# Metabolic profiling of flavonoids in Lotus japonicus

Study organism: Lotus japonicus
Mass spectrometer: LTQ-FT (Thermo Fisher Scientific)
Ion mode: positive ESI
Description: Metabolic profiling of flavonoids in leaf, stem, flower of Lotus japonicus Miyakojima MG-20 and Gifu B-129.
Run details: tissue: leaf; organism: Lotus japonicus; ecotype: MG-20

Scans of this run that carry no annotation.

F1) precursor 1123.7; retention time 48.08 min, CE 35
1107.8 | 5; 1106.7 | 15; 1105.6 | 23; 1095.7 | 4; 1067.7 | 17; 1066.7 | 62; 1065.7 | 100; 1037.7 | 3; 995.6 | 5; 994.6 | 9

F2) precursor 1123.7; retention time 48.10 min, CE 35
1107.7 | 6; 1106.6 | 15; 1105.6 | 25; 1067.7 | 20; 1066.6 | 65; 1065.6 | 100; 1061.7 | 3; 1037.8 | 3; 995.6 | 6; 994.6 | 7

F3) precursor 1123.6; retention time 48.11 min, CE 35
1107.7 | 5; 1106.7 | 18; 1105.7 | 24; 1095.7 | 3; 1067.6 | 21; 1066.6 | 62; 1065.6 | 100; 995.7 | 4; 994.6 | 6

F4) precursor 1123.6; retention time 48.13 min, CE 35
1107.7 | 5; 1106.7 | 16; 1105.7 | 23; 1067.6 | 19; 1066.6 | 59; 1065.6 | 100; 995.6 | 4; 994.6 | 8

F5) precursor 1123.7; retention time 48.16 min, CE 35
1107.8 | 5; 1106.7 | 17; 1105.7 | 24; 1095.6 | 3; 1067.8 | 19; 1066.6 | 71; 1065.6 | 100; 1037.6 | 3; 995.6 | 4; 994.5 | 6

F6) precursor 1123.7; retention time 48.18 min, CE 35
1107.8 | 5; 1106.7 | 16; 1105.6 | 23; 1067.7 | 18; 1066.6 | 65; 1065.6 | 100; 1037.6 | 4; 995.6 | 4; 994.6 | 7

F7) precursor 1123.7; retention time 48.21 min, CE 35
1107.7 | 6; 1106.6 | 16; 1105.7 | 26; 1095.7 | 4; 1067.8 | 18; 1066.7 | 63; 1065.6 | 100; 1037.7 | 3; 995.6 | 4; 994.6 | 8

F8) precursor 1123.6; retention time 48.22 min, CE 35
1107.8 | 4; 1106.7 | 14; 1105.7 | 24; 1095.7 | 4; 1067.7 | 17; 1066.6 | 63; 1065.7 | 100; 1037.6 | 5; 995.7 | 4; 994.6 | 8

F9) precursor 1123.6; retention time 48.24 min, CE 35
1107.7 | 5; 1106.6 | 14; 1105.6 | 24; 1095.7 | 3; 1067.6 | 18; 1066.6 | 68; 1065.6 | 100; 1037.7 | 4; 995.6 | 4; 994.6 | 7

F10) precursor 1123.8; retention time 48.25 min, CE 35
1107.7 | 5; 1106.7 | 15; 1105.7 | 26; 1095.8 | 3; 1067.7 | 23; 1066.6 | 68; 1065.6 | 100; 995.5 | 5; 994.6 | 8

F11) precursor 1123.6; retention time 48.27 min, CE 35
1107.8 | 4; 1106.7 | 16; 1105.6 | 27; 1095.6 | 4; 1067.7 | 18; 1066.7 | 57; 1065.6 | 100; 995.6 | 4; 994.5 | 9

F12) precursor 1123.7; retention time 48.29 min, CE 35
1107.7 | 5; 1106.7 | 15; 1105.6 | 24; 1067.7 | 18; 1066.6 | 63; 1065.7 | 100; 1037.7 | 4; 995.6 | 5; 994.5 | 8

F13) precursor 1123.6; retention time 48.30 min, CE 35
1107.7 | 4; 1106.7 | 16; 1105.7 | 24; 1095.7 | 4; 1067.7 | 17; 1066.7 | 58; 1065.7 | 100; 995.5 | 4; 994.6 | 7

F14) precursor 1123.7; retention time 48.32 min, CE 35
1107.7 | 7; 1106.6 | 14; 1105.6 | 21; 1067.7 | 20; 1066.6 | 59; 1065.6 | 100; 1037.6 | 4; 995.6 | 4; 994.6 | 6

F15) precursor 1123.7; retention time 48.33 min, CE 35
1107.7 | 6; 1106.7 | 17; 1105.7 | 26; 1095.6 | 4; 1067.7 | 18; 1066.6 | 64; 1065.7 | 100; 1037.6 | 3; 995.7 | 4; 994.6 | 7

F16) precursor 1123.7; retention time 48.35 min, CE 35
1107.8 | 5; 1106.6 | 15; 1105.6 | 25; 1095.7 | 3; 1067.7 | 19; 1066.6 | 58; 1065.6 | 100; 1037.6 | 4; 995.6 | 4; 994.6 | 8

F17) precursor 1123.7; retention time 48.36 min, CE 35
1107.7 | 5; 1106.6 | 17; 1105.7 | 26; 1095.5 | 4; 1067.6 | 20; 1066.6 | 68; 1065.6 | 100; 1038.6 | 3; 995.6 | 5; 994.6 | 7

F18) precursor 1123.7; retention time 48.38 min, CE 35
1107.7 | 6; 1106.7 | 15; 1105.7 | 28; 1095.6 | 4; 1067.7 | 21; 1066.6 | 61; 1065.7 | 100; 1037.6 | 4; 995.6 | 4; 994.5 | 8

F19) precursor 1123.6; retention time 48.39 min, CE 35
1107.7 | 6; 1106.6 | 17; 1105.6 | 22; 1095.7 | 3; 1067.7 | 17; 1066.6 | 55; 1065.6 | 100; 1037.7 | 3; 995.6 | 5; 994.6 | 10

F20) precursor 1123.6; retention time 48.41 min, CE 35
1107.8 | 4; 1106.7 | 15; 1105.7 | 23; 1095.7 | 4; 1067.7 | 18; 1066.6 | 57; 1065.6 | 100; 1037.9 | 4; 995.7 | 4; 994.6 | 9

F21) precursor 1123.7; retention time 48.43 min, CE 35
1107.6 | 4; 1106.6 | 17; 1105.7 | 24; 1095.7 | 4; 1067.6 | 17; 1066.7 | 58; 1065.6 | 100; 1037.7 | 4; 995.6 | 4; 994.6 | 8

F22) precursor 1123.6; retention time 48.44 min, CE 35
1107.6 | 6; 1106.7 | 15; 1105.7 | 22; 1095.7 | 5; 1067.7 | 20; 1066.6 | 58; 1065.6 | 100; 1037.6 | 4; 995.7 | 5; 994.7 | 8

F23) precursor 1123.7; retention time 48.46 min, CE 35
1107.8 | 6; 1106.7 | 17; 1105.7 | 22; 1095.6 | 3; 1067.6 | 20; 1066.7 | 58; 1065.6 | 100; 995.6 | 4; 994.7 | 6; 863.6 | 3

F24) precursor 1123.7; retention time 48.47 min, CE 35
1107.7 | 5; 1106.7 | 16; 1105.7 | 21; 1095.7 | 3; 1067.7 | 17; 1066.7 | 58; 1065.7 | 100; 1037.7 | 3; 995.7 | 4; 994.6 | 7

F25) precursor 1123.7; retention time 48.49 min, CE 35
1107.7 | 7; 1106.6 | 17; 1105.6 | 24; 1095.6 | 4; 1067.7 | 19; 1066.6 | 62; 1065.6 | 100; 1037.6 | 4; 995.6 | 5; 994.6 | 8

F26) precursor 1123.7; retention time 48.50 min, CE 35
1107.6 | 5; 1106.6 | 15; 1105.6 | 24; 1095.6 | 3; 1067.6 | 18; 1066.6 | 61; 1065.7 | 100; 1037.6 | 4; 995.6 | 5; 994.6 | 6

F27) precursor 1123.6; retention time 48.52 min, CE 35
1107.8 | 5; 1106.7 | 16; 1105.7 | 23; 1095.7 | 4; 1067.8 | 18; 1066.7 | 59; 1065.6 | 100; 1037.7 | 4; 995.7 | 5; 994.5 | 8

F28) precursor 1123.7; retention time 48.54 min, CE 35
1107.6 | 5; 1106.7 | 15; 1105.7 | 23; 1095.7 | 3; 1067.7 | 19; 1066.6 | 59; 1065.7 | 100; 1037.7 | 3; 995.6 | 5; 994.6 | 7

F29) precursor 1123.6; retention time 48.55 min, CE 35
1107.7 | 4; 1106.7 | 12; 1105.6 | 23; 1067.7 | 21; 1066.6 | 57; 1065.6 | 100; 1037.7 | 4; 995.7 | 3; 994.6 | 8; 863.5 | 3

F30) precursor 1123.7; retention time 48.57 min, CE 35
1107.7 | 5; 1106.7 | 17; 1105.7 | 20; 1067.6 | 18; 1066.6 | 64; 1065.7 | 100; 1037.6 | 4; 995.6 | 4; 994.6 | 7

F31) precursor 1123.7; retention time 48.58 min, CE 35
1107.7 | 7; 1106.7 | 15; 1105.6 | 22; 1067.8 | 19; 1066.7 | 63; 1065.6 | 100; 995.6 | 6; 994.6 | 8

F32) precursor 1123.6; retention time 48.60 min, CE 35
1107.7 | 7; 1106.6 | 14; 1105.7 | 23; 1095.6 | 4; 1067.7 | 27; 1066.6 | 59; 1065.6 | 100; 995.6 | 4; 994.6 | 7; 863.6 | 4

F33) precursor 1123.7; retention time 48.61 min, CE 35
1107.7 | 6; 1106.6 | 17; 1105.6 | 29; 1095.6 | 4; 1067.7 | 25; 1066.6 | 68; 1065.6 | 100; 1037.7 | 3; 995.5 | 4; 994.6 | 7

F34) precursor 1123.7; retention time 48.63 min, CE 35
1107.7 | 5; 1106.7 | 16; 1105.6 | 22; 1095.6 | 4; 1067.6 | 21; 1066.6 | 62; 1065.6 | 100; 1037.7 | 5; 995.6 | 5; 994.6 | 8

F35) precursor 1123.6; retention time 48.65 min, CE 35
1107.7 | 5; 1106.7 | 15; 1105.7 | 23; 1095.6 | 4; 1067.7 | 17; 1066.7 | 62; 1065.7 | 100; 1037.7 | 4; 995.6 | 3; 994.6 | 7

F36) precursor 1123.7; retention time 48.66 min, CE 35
1107.6 | 5; 1106.6 | 17; 1105.6 | 21; 1095.6 | 4; 1067.7 | 16; 1066.6 | 59; 1065.6 | 100; 1037.6 | 4; 995.7 | 5; 994.6 | 8

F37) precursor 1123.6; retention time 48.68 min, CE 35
1107.6 | 4; 1106.7 | 15; 1105.6 | 23; 1095.7 | 4; 1067.7 | 18; 1066.7 | 62; 1065.7 | 100; 995.6 | 5; 994.6 | 7

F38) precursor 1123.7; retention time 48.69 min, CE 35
1107.6 | 4; 1106.7 | 13; 1105.6 | 26; 1095.7 | 3; 1067.7 | 18; 1066.6 | 58; 1065.6 | 100; 1037.6 | 3; 995.6 | 5; 994.7 | 7

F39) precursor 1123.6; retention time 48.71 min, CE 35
1107.7 | 5; 1106.7 | 13; 1105.6 | 21; 1067.6 | 19; 1066.7 | 58; 1065.6 | 100; 1037.7 | 4; 995.6 | 4; 994.5 | 7

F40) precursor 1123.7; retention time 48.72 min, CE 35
1107.7 | 7; 1106.7 | 17; 1105.7 | 25; 1095.6 | 3; 1067.6 | 21; 1066.6 | 67; 1065.6 | 100; 1037.6 | 5; 995.6 | 5; 994.6 | 7

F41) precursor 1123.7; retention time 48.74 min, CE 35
1107.8 | 5; 1106.7 | 14; 1105.7 | 22; 1067.6 | 19; 1066.6 | 59; 1065.7 | 100; 1037.7 | 4; 995.6 | 4; 994.7 | 7

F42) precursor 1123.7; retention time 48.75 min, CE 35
1107.7 | 6; 1106.7 | 16; 1105.7 | 23; 1067.7 | 21; 1066.7 | 65; 1065.7 | 100; 1038.6 | 4; 1037.6 | 4; 995.6 | 4; 994.6 | 7

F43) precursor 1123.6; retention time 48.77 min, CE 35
1107.8 | 6; 1106.7 | 15; 1105.7 | 26; 1095.7 | 4; 1067.6 | 20; 1066.6 | 61; 1065.6 | 100; 1037.6 | 4; 995.5 | 4; 994.5 | 6

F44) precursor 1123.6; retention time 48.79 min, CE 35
1107.7 | 7; 1106.6 | 15; 1105.7 | 22; 1095.7 | 3; 1067.6 | 17; 1066.6 | 62; 1065.6 | 100; 995.7 | 4; 994.6 | 7; 898.5 | 4

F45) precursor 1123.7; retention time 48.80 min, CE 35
1107.7 | 4; 1106.6 | 13; 1105.7 | 24; 1095.7 | 3; 1067.6 | 20; 1066.6 | 60; 1065.7 | 100; 995.6 | 4; 994.6 | 7

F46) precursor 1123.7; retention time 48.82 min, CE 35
1107.6 | 5; 1106.7 | 15; 1105.6 | 26; 1095.6 | 5; 1067.7 | 24; 1066.6 | 70; 1065.6 | 100; 1037.6 | 4; 995.6 | 5; 994.5 | 7

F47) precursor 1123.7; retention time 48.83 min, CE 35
1107.7 | 5; 1106.7 | 13; 1105.7 | 23; 1095.8 | 4; 1067.6 | 18; 1066.7 | 54; 1065.6 | 100; 1037.7 | 3; 995.6 | 4; 994.6 | 6

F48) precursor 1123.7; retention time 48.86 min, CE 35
1107.7 | 8; 1106.6 | 14; 1105.7 | 22; 1096.6 | 3; 1095.5 | 3; 1067.6 | 17; 1066.6 | 64; 1065.6 | 100; 995.6 | 5; 994.6 | 5

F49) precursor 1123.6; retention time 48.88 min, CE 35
1107.8 | 5; 1106.7 | 17; 1105.7 | 23; 1067.6 | 18; 1066.6 | 61; 1065.7 | 100; 1037.7 | 3; 995.6 | 3; 994.6 | 8

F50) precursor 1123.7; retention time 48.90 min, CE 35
1107.7 | 7; 1106.7 | 16; 1105.6 | 24; 1096.7 | 4; 1067.8 | 19; 1066.7 | 58; 1065.7 | 100; 995.6 | 5; 994.5 | 9

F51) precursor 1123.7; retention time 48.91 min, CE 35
1107.8 | 6; 1106.7 | 14; 1105.7 | 25; 1067.7 | 21; 1066.7 | 60; 1065.7 | 100; 1037.7 | 3; 995.6 | 5; 994.6 | 7; 863.4 | 3

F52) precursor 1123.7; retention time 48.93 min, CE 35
1107.7 | 6; 1106.7 | 15; 1105.7 | 24; 1095.7 | 5; 1067.8 | 19; 1066.6 | 63; 1065.6 | 100; 1037.6 | 3; 995.5 | 4; 994.6 | 7

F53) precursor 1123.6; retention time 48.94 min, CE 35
1107.7 | 5; 1106.7 | 18; 1105.7 | 19; 1095.7 | 5; 1067.6 | 20; 1066.7 | 61; 1065.6 | 100; 1037.6 | 5; 995.5 | 4; 994.6 | 7

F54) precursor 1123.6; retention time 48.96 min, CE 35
1107.7 | 6; 1106.7 | 15; 1105.7 | 24; 1095.6 | 5; 1067.6 | 17; 1066.6 | 61; 1065.7 | 100; 1037.6 | 4; 995.6 | 4; 994.5 | 8

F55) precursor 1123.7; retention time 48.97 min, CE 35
1107.8 | 5; 1106.7 | 16; 1105.7 | 24; 1095.6 | 3; 1067.6 | 18; 1066.7 | 61; 1065.6 | 100; 1037.6 | 3; 995.6 | 4; 994.6 | 9

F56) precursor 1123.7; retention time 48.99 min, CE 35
1107.7 | 5; 1106.7 | 14; 1105.7 | 22; 1095.6 | 5; 1067.7 | 18; 1066.6 | 62; 1065.6 | 100; 1037.6 | 4; 995.7 | 4; 994.6 | 7

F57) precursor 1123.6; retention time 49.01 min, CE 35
1107.8 | 4; 1106.6 | 15; 1105.7 | 23; 1095.7 | 4; 1067.6 | 19; 1066.6 | 53; 1065.6 | 100; 995.7 | 5; 994.6 | 6

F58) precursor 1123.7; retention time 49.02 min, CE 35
1107.7 | 4; 1106.7 | 16; 1105.6 | 22; 1067.7 | 21; 1066.6 | 62; 1065.7 | 100; 1037.7 | 4; 995.7 | 4; 994.5 | 8

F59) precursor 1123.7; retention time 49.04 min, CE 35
1107.7 | 5; 1106.7 | 16; 1105.7 | 24; 1095.7 | 5; 1067.7 | 18; 1066.6 | 61; 1065.7 | 100; 1037.7 | 3; 995.6 | 4; 994.6 | 6

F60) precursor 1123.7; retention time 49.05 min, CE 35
1107.8 | 4; 1106.7 | 16; 1105.7 | 21; 1095.6 | 4; 1067.7 | 18; 1066.6 | 59; 1065.6 | 100; 995.6 | 5; 994.6 | 8; 863.4 | 4

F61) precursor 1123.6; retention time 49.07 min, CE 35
1107.7 | 5; 1106.6 | 14; 1105.6 | 23; 1095.7 | 4; 1067.6 | 17; 1066.6 | 56; 1065.6 | 100; 1037.7 | 3; 995.6 | 4; 994.6 | 6

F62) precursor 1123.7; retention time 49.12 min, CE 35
1107.6 | 5; 1106.7 | 14; 1105.7 | 23; 1095.6 | 4; 1067.7 | 18; 1066.6 | 60; 1065.6 | 100; 1037.7 | 3; 995.6 | 4; 994.5 | 8

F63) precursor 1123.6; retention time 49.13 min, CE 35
1107.7 | 5; 1106.6 | 16; 1105.7 | 22; 1067.7 | 19; 1066.7 | 59; 1065.6 | 100; 1037.7 | 4; 995.6 | 5; 994.6 | 8

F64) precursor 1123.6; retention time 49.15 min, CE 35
1107.7 | 4; 1106.7 | 18; 1105.7 | 24; 1095.7 | 4; 1067.7 | 20; 1066.7 | 66; 1065.6 | 100; 995.7 | 5; 994.7 | 6

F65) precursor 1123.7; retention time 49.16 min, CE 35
1107.8 | 6; 1106.7 | 14; 1105.7 | 22; 1067.6 | 17; 1066.7 | 66; 1065.7 | 100; 1037.7 | 3; 995.6 | 4; 994.6 | 7

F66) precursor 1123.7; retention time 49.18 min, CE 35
1107.8 | 5; 1106.7 | 13; 1105.6 | 21; 1095.6 | 4; 1067.8 | 18; 1066.7 | 63; 1065.6 | 100; 1037.7 | 3; 995.6 | 5; 994.6 | 6

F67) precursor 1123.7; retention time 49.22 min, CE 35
1107.6 | 5; 1106.6 | 17; 1105.7 | 22; 1095.7 | 5; 1067.7 | 21; 1066.6 | 70; 1065.6 | 100; 1037.6 | 4; 995.7 | 4; 994.6 | 7

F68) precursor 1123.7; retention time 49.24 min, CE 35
1107.8 | 7; 1106.7 | 16; 1105.7 | 24; 1095.6 | 3; 1067.7 | 22; 1066.6 | 66; 1065.6 | 100; 1037.8 | 3; 995.7 | 3; 994.7 | 8

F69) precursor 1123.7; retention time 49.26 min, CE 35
1107.7 | 4; 1106.7 | 14; 1105.7 | 22; 1067.7 | 20; 1066.6 | 62; 1065.7 | 100; 1037.6 | 3; 995.6 | 6; 994.6 | 7

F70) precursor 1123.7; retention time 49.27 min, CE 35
1107.8 | 5; 1106.7 | 15; 1105.7 | 27; 1095.6 | 4; 1067.7 | 21; 1066.6 | 62; 1065.7 | 100; 1038.6 | 3; 995.6 | 3; 994.6 | 9

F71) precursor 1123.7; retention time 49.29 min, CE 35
1107.7 | 6; 1106.7 | 16; 1105.7 | 25; 1095.5 | 5; 1067.7 | 21; 1066.6 | 65; 1065.6 | 100; 1037.6 | 4; 995.6 | 5; 994.6 | 7

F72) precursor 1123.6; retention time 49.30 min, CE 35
1107.8 | 6; 1106.7 | 16; 1105.6 | 25; 1095.6 | 5; 1067.7 | 19; 1066.6 | 60; 1065.6 | 100; 1037.7 | 4; 995.6 | 4; 994.5 | 8

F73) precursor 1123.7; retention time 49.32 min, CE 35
1107.7 | 6; 1106.7 | 17; 1105.7 | 22; 1067.7 | 18; 1066.6 | 61; 1065.7 | 100; 1037.7 | 4; 995.5 | 4; 994.6 | 8; 863.5 | 4

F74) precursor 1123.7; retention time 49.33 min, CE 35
1107.6 | 5; 1106.7 | 13; 1105.7 | 22; 1095.7 | 4; 1067.7 | 21; 1066.6 | 59; 1065.6 | 100; 1037.6 | 3; 995.7 | 4; 994.6 | 8

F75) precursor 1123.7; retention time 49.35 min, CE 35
1107.8 | 5; 1106.7 | 18; 1105.6 | 27; 1095.6 | 3; 1067.6 | 19; 1066.6 | 63; 1065.6 | 100; 1037.5 | 4; 995.6 | 5; 994.6 | 8

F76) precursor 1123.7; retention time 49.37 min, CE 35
1107.7 | 5; 1106.6 | 16; 1105.6 | 25; 1095.6 | 3; 1067.7 | 22; 1066.6 | 67; 1065.6 | 100; 995.6 | 4; 994.5 | 8

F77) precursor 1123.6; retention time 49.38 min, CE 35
1107.6 | 4; 1106.7 | 15; 1105.6 | 25; 1095.6 | 3; 1067.7 | 18; 1066.6 | 63; 1065.6 | 100; 1037.6 | 4; 995.6 | 4; 994.6 | 8

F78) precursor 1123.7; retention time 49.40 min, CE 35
1107.6 | 6; 1106.7 | 14; 1105.7 | 26; 1067.6 | 20; 1066.6 | 61; 1065.7 | 100; 1037.6 | 4; 995.6 | 5; 994.6 | 7; 863.5 | 3

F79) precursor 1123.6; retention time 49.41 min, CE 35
1107.8 | 5; 1106.7 | 16; 1105.7 | 24; 1067.7 | 16; 1066.7 | 56; 1065.7 | 100; 1037.7 | 4; 995.6 | 5; 994.5 | 8

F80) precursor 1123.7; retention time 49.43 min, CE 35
1107.7 | 6; 1106.6 | 15; 1105.6 | 23; 1095.6 | 3; 1067.7 | 19; 1066.6 | 65; 1065.6 | 100; 995.7 | 4; 994.6 | 7

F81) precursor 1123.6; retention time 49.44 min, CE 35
1107.7 | 5; 1106.7 | 14; 1105.7 | 22; 1095.7 | 4; 1067.6 | 16; 1066.6 | 57; 1065.6 | 100; 1037.6 | 3; 995.6 | 4; 994.6 | 7

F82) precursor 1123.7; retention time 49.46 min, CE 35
1107.7 | 4; 1106.7 | 14; 1105.6 | 22; 1095.6 | 3; 1067.6 | 19; 1066.6 | 56; 1065.6 | 100; 1037.6 | 4; 995.6 | 4; 994.6 | 10

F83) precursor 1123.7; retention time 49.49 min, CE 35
1107.8 | 5; 1106.7 | 16; 1105.6 | 20; 1095.6 | 4; 1067.7 | 17; 1066.7 | 62; 1065.6 | 100; 1037.6 | 3; 994.6 | 5

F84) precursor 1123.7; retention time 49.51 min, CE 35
1107.8 | 5; 1106.7 | 14; 1105.7 | 24; 1067.7 | 18; 1066.6 | 60; 1065.6 | 100; 1037.7 | 4; 995.6 | 5; 994.6 | 7

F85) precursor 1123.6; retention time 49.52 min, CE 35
1107.7 | 4; 1106.6 | 16; 1105.6 | 25; 1095.6 | 3; 1067.6 | 16; 1066.6 | 56; 1065.6 | 100; 1037.5 | 4; 995.7 | 4; 994.6 | 7

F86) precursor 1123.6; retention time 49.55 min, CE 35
1107.7 | 6; 1106.6 | 14; 1105.7 | 26; 1095.6 | 3; 1067.7 | 20; 1066.6 | 65; 1065.6 | 100; 1037.6 | 3; 995.7 | 4; 994.6 | 7

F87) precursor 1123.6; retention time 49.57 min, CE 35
1107.7 | 5; 1106.7 | 15; 1105.7 | 21; 1095.6 | 3; 1067.6 | 19; 1066.7 | 62; 1065.6 | 100; 995.6 | 5; 994.6 | 8

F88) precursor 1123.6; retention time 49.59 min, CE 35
1107.7 | 5; 1106.7 | 16; 1105.7 | 26; 1095.6 | 4; 1067.6 | 21; 1066.7 | 61; 1065.6 | 100; 1037.7 | 3; 995.6 | 4; 994.6 | 8

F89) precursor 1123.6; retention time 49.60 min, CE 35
1107.7 | 5; 1106.6 | 17; 1105.6 | 25; 1095.6 | 4; 1067.7 | 19; 1066.6 | 65; 1065.6 | 100; 1037.6 | 3; 995.6 | 4; 994.6 | 7

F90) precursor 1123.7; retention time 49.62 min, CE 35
1107.8 | 6; 1106.7 | 16; 1105.7 | 22; 1095.6 | 4; 1067.6 | 18; 1066.6 | 60; 1065.6 | 100; 1037.7 | 4; 995.6 | 4; 994.6 | 7

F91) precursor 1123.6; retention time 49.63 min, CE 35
1107.7 | 4; 1106.7 | 12; 1105.6 | 22; 1095.6 | 4; 1067.8 | 18; 1066.7 | 63; 1065.6 | 100; 995.6 | 3; 994.6 | 7

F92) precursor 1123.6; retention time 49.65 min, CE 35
1107.9 | 5; 1106.7 | 15; 1105.7 | 23; 1095.7 | 3; 1067.7 | 19; 1066.6 | 64; 1065.6 | 100; 1037.6 | 3; 995.6 | 5; 994.6 | 8

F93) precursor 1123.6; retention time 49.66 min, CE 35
1107.7 | 4; 1106.7 | 14; 1105.7 | 23; 1095.6 | 4; 1067.6 | 18; 1066.6 | 57; 1065.6 | 100; 1037.6 | 4; 995.6 | 4; 994.6 | 7

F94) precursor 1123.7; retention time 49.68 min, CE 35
1107.8 | 5; 1106.7 | 16; 1105.6 | 23; 1095.6 | 3; 1067.6 | 19; 1066.6 | 56; 1065.6 | 100; 1037.7 | 3; 995.6 | 4; 994.6 | 7

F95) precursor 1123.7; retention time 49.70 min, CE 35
1107.7 | 6; 1106.6 | 15; 1105.7 | 25; 1067.6 | 18; 1066.6 | 62; 1065.7 | 100; 1037.6 | 4; 995.6 | 3; 994.7 | 8

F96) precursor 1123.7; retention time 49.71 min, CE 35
1107.8 | 5; 1106.7 | 16; 1105.6 | 22; 1095.6 | 3; 1067.6 | 20; 1066.6 | 60; 1065.6 | 100; 995.6 | 4; 994.6 | 5

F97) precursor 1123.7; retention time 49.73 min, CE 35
1107.8 | 5; 1106.7 | 14; 1105.7 | 24; 1095.6 | 3; 1067.6 | 17; 1066.7 | 60; 1065.6 | 100; 1037.7 | 4; 995.6 | 4; 994.6 | 7

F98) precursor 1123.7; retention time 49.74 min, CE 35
1107.8 | 5; 1106.7 | 16; 1105.7 | 22; 1095.7 | 3; 1067.7 | 20; 1066.7 | 58; 1065.7 | 100; 1037.7 | 3; 995.7 | 4; 994.6 | 7

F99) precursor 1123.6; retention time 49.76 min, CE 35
1107.8 | 6; 1106.7 | 15; 1105.7 | 25; 1095.7 | 4; 1067.7 | 16; 1066.7 | 60; 1065.7 | 100; 1037.6 | 4; 995.6 | 3; 994.6 | 7

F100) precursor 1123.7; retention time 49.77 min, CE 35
1107.7 | 6; 1106.7 | 15; 1105.6 | 24; 1095.7 | 4; 1067.7 | 20; 1066.6 | 58; 1065.7 | 100; 1038.6 | 3; 995.6 | 4; 994.6 | 7

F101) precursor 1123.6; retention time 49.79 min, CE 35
1107.8 | 6; 1106.6 | 16; 1105.6 | 23; 1095.7 | 4; 1067.6 | 17; 1066.6 | 66; 1065.6 | 100; 1037.6 | 3; 995.6 | 4; 994.6 | 8

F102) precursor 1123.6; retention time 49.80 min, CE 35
1107.6 | 4; 1106.6 | 16; 1105.6 | 24; 1067.6 | 20; 1066.6 | 62; 1065.6 | 100; 1037.6 | 4; 995.7 | 4; 994.6 | 6; 863.6 | 3

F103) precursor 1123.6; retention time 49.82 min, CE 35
1107.7 | 4; 1106.7 | 15; 1105.7 | 25; 1095.6 | 4; 1067.6 | 18; 1066.7 | 65; 1065.6 | 100; 1037.7 | 4; 995.6 | 4; 994.5 | 6

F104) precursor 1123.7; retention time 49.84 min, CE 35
1107.6 | 8; 1106.7 | 14; 1105.7 | 24; 1095.8 | 4; 1067.7 | 20; 1066.6 | 63; 1065.7 | 100; 1037.6 | 4; 995.6 | 4; 994.5 | 7

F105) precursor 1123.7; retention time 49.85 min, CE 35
1107.7 | 8; 1106.6 | 15; 1105.6 | 26; 1095.6 | 6; 1067.6 | 17; 1066.6 | 67; 1065.6 | 100; 1037.6 | 4; 995.6 | 4; 994.6 | 8

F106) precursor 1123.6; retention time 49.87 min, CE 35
1107.8 | 6; 1106.7 | 15; 1105.6 | 24; 1095.6 | 4; 1067.6 | 20; 1066.6 | 61; 1065.6 | 100; 1037.6 | 4; 995.6 | 5; 994.6 | 8

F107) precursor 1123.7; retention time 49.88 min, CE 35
1107.8 | 5; 1106.7 | 15; 1105.7 | 22; 1095.6 | 4; 1067.7 | 21; 1066.7 | 61; 1065.7 | 100; 995.6 | 5; 994.6 | 6

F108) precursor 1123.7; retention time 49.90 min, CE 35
1107.7 | 6; 1106.7 | 16; 1105.6 | 25; 1067.6 | 19; 1066.6 | 64; 1065.7 | 100; 995.7 | 5; 994.5 | 7

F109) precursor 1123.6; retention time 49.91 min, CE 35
1107.7 | 5; 1106.7 | 15; 1105.6 | 22; 1095.6 | 3; 1067.7 | 17; 1066.7 | 58; 1065.6 | 100; 1037.7 | 4; 995.7 | 4; 994.7 | 7

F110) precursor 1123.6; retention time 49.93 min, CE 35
1107.6 | 5; 1106.7 | 14; 1105.7 | 22; 1095.7 | 3; 1067.6 | 16; 1066.6 | 61; 1065.6 | 100; 1037.7 | 4; 995.5 | 5; 994.5 | 7

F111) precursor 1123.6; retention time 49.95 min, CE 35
1107.8 | 5; 1106.6 | 15; 1105.6 | 21; 1095.7 | 5; 1067.7 | 21; 1066.6 | 54; 1065.6 | 100; 1037.6 | 3; 995.6 | 4; 994.6 | 7

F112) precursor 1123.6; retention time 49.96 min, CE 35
1107.8 | 4; 1106.7 | 18; 1105.7 | 21; 1095.6 | 4; 1067.7 | 17; 1066.6 | 62; 1065.6 | 100; 1037.6 | 3; 995.5 | 5; 994.5 | 8

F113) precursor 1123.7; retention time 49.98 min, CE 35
1107.6 | 5; 1106.6 | 15; 1105.7 | 25; 1095.6 | 4; 1067.6 | 20; 1066.6 | 61; 1065.6 | 100; 1037.7 | 4; 995.6 | 5; 994.5 | 7

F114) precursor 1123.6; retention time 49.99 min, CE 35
1107.6 | 4; 1106.7 | 13; 1105.6 | 24; 1095.7 | 3; 1067.8 | 21; 1066.7 | 62; 1065.6 | 100; 1037.6 | 3; 995.6 | 4; 994.7 | 7

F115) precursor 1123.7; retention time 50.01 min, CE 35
1107.7 | 5; 1106.6 | 16; 1105.6 | 23; 1095.6 | 3; 1067.6 | 19; 1066.6 | 56; 1065.6 | 100; 1037.6 | 3; 995.6 | 5; 994.6 | 8

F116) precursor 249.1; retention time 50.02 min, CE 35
230.9 | 4; 175.1 | 7; 174.1 | 5; 173.0 | 100; 117.0 | 11; 115.0 | 25; 101.0 | 4

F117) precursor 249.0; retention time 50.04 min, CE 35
231.0 | 5; 174.9 | 7; 174.1 | 3; 173.0 | 100; 116.9 | 12; 114.9 | 31; 101.1 | 5

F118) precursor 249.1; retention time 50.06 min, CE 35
175.1 | 7; 173.9 | 13; 173.0 | 100; 132.9 | 6; 117.0 | 13; 115.1 | 25; 101.1 | 6
